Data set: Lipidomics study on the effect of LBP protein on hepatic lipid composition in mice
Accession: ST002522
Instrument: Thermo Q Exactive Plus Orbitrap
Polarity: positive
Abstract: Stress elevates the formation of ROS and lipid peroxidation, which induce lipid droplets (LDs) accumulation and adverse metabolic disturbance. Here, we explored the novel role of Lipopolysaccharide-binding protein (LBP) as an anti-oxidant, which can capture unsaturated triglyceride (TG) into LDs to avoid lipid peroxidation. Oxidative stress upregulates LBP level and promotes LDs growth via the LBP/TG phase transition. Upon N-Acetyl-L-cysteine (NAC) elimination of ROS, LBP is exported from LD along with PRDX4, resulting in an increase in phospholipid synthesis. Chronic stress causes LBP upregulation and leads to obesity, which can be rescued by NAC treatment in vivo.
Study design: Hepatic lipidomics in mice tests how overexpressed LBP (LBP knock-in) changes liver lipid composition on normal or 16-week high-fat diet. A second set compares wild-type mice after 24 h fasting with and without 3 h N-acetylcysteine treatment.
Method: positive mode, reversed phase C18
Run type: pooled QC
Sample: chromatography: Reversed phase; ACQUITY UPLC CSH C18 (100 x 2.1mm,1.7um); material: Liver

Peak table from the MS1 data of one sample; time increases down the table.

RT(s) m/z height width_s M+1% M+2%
548 820.587 3.5e7 7 54 13
548 202.143 2.0e7 7 15 -
548 202.150 1.3e7 7 14 -
549 790.541 5.0e8 6 51 13
549 1616.166 3.5e7 6 109 53
549 1598.120 2.3e7 5 97 51
549 1580.072 1.3e7 5 104 42
550 834.603 2.8e7 7 52 -
551 540.537 2.6e7 5 32 -
551 832.587 2.6e7 5 53 -
551 1568.159 2.1e7 4 39 -
551 1540.136 2.1e7 6 105 -
551 577.521 1.6e7 6 38 10
551 1549.108 1.6e7 4 66 -
551 766.564 1.3e7 6 47 -
552 812.547 8.0e7 9 46 13
554 758.572 6.6e9 8 47 12
554 1516.136 3.8e8 6 93 47
557 780.554 1.8e7 10 42 -
558 820.588 6.8e7 6 54 17
558 1542.151 6.6e7 6 86 44
560 784.588 1.8e9 6 49 14
560 1568.167 4.2e7 4 89 50
560 806.572 3.1e7 34 - -
560 705.594 2.2e7 6 55 14
562 1524.104 4.2e7 6 83 48
563 740.525 1.0e9 6 45 12
563 1480.042 7.3e7 6 90 41
563 1194.823 3.9e7 6 73 35
563 1498.088 1.3e7 7 86 50
564 792.593 2.8e7 5 46 11
565 1506.057 2.7e7 6 100 48
567 796.588 1.0e8 6 48 13
567 834.603 5.4e7 6 54 -
567 720.557 4.1e7 6 40 10
568 766.541 7.9e8 7 47 12
568 1532.073 5.1e7 4 97 52
568 818.608 2.5e7 6 49 -
568 717.593 1.4e7 6 47 -
569 808.588 5.8e8 8 51 -
